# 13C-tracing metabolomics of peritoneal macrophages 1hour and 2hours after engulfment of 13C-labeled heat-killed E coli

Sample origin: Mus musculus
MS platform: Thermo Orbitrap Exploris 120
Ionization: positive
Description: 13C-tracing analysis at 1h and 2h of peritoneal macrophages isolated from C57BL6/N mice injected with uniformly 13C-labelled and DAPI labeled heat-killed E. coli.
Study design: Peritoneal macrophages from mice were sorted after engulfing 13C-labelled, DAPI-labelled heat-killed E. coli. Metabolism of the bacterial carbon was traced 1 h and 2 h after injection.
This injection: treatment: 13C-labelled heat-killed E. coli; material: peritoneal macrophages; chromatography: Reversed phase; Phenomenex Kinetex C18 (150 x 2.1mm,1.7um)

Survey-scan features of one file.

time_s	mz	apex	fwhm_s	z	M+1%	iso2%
100	755.406	7.7e4	1	-	-	-
100	224.631	7.2e4	2	-	-	-
100	196.097	7.1e4	2	-	-	-
100	111.020	9.1e5	11	-	-	-
100	485.438	6.5e5	1	-	-	-
100	606.546	5.2e5	1	2	37	-
100	485.238	4.9e5	1	-	-	-
100	485.639	4.5e5	1	-	-	-
100	606.296	4.2e5	1	2	93	-
100	189.123	2.9e5	2	1	8	-
100	485.839	2.0e5	1	-	-	-
100	494.258	1.2e5	1	-	-	-
100	486.040	7.5e4	1	-	-	-
100	173.078	5.6e4	3	-	-	-
100	203.139	5.8e5	3	1	9	-
100	233.150	5.2e5	2	1	8	-
100	488.241	2.3e5	1	-	-	-
100	488.041	2.0e5	1	-	-	-
100	610.050	1.6e5	1	2	46	-
100	488.442	1.6e5	1	-	-	-
100	609.799	1.4e5	1	2	84	-
100	281.150	1.3e5	2	1	15	-
100	394.717	8.0e4	1	-	-	-
100	488.642	6.9e4	1	-	-	-
100	253.142	4.4e4	1	-	-	-
101	247.129	4.3e5	2	1	12	9
101	533.864	2.6e5	1	-	-	-
101	667.078	2.0e5	1	-	-	-
101	367.870	1.5e5	1	3	41	-
101	233.170	1.2e5	1	-	-	-
101	667.329	1.2e5	1	-	-	-
101	153.139	5.9e4	3	-	-	-
101	319.703	5.3e4	2	-	-	-
101	439.225	5.3e4	2	-	-	-
101	102.034	6.3e5	4	-	-	-
101	243.183	5.1e5	1	2	26	-
101	261.145	3.4e5	2	1	12	-
101	243.134	1.8e5	2	1	12	-
101	286.176	1.0e5	1	-	-	-
101	91.028	6.7e4	4	-	-	-
101	310.199	5.7e4	1	-	-	-
101	256.850	5.0e5	1	3	36	-
101	384.772	2.1e5	1	2	37	-
101	221.170	5.8e4	1	-	-	-
102	660.916	8.6e5	1	-	-	-
102	660.630	8.5e5	1	-	-	-
102	770.567	7.8e5	1	3	123	-
102	771.068	7.2e5	1	-	-	-
102	661.203	4.0e5	1	-	-	-
102	578.302	3.2e5	1	-	-	-
102	770.400	3.2e5	1	1	66	-
102	578.177	2.9e5	1	-	-	-
102	578.427	2.9e5	1	-	-	-
102	646.627	2.9e5	1	-	-	-
102	263.684	2.7e5	1	2	25	-
102	646.770	2.4e5	1	-	-	-
102	263.935	2.1e5	1	-	-	-
102	578.553	2.1e5	1	-	-	-
102	565.924	1.8e5	1	-	-	-
102	754.231	1.8e5	1	-	-	-
102	646.484	1.7e5	1	-	-	-
102	313.930	1.6e5	1	-	-	-
102	924.679	1.4e5	1	-	-	-
102	606.322	1.4e5	1	3	76	-
102	606.489	1.4e5	1	-	-	-
102	662.919	1.2e5	1	-	-	-
102	754.565	1.1e5	1	-	-	-
102	351.243	1.1e5	1	3	58	-
102	563.609	1.0e5	1	3	101	-
102	663.061	9.1e4	1	-	-	-
102	242.175	8.5e4	1	-	-	-
102	314.181	8.5e4	1	-	-	-
102	772.903	8.2e4	1	3	146	-
102	749.391	8.0e4	1	-	-	-
102	773.404	7.8e4	1	-	-	-
102	526.361	7.1e4	1	2	52	-
102	642.622	6.8e4	1	-	-	-
102	565.674	6.6e4	1	-	-	-
102	606.155	5.1e4	1	-	-	-
102	457.046	4.9e4	1	-	-	-
102	663.205	4.8e4	1	-	-	-
102	681.069	4.6e4	1	-	-	-
102	346.191	6.1e5	1	2	29	-
102	346.442	4.6e5	1	-	-	-
102	461.253	3.3e5	1	3	63	-
102	706.535	1.9e5	1	3	68	-
102	252.678	1.8e5	1	2	23	-
102	706.367	1.7e5	1	3	76	-
102	584.972	1.5e5	1	3	63	-
102	646.914	1.3e5	1	-	-	-
102	430.235	1.3e5	1	-	-	-
102	252.928	1.3e5	1	-	-	-
102	754.064	1.2e5	1	3	143	-
102	565.799	1.2e5	1	-	-	-
102	701.766	1.0e5	1	-	-	-
102	566.175	9.9e4	1	-	-	-
102	701.966	9.0e4	1	-	-	-
102	566.050	8.5e4	1	-	-	-
102	336.568	7.9e4	1	3	55	-
102	371.453	7.8e4	1	-	-	-
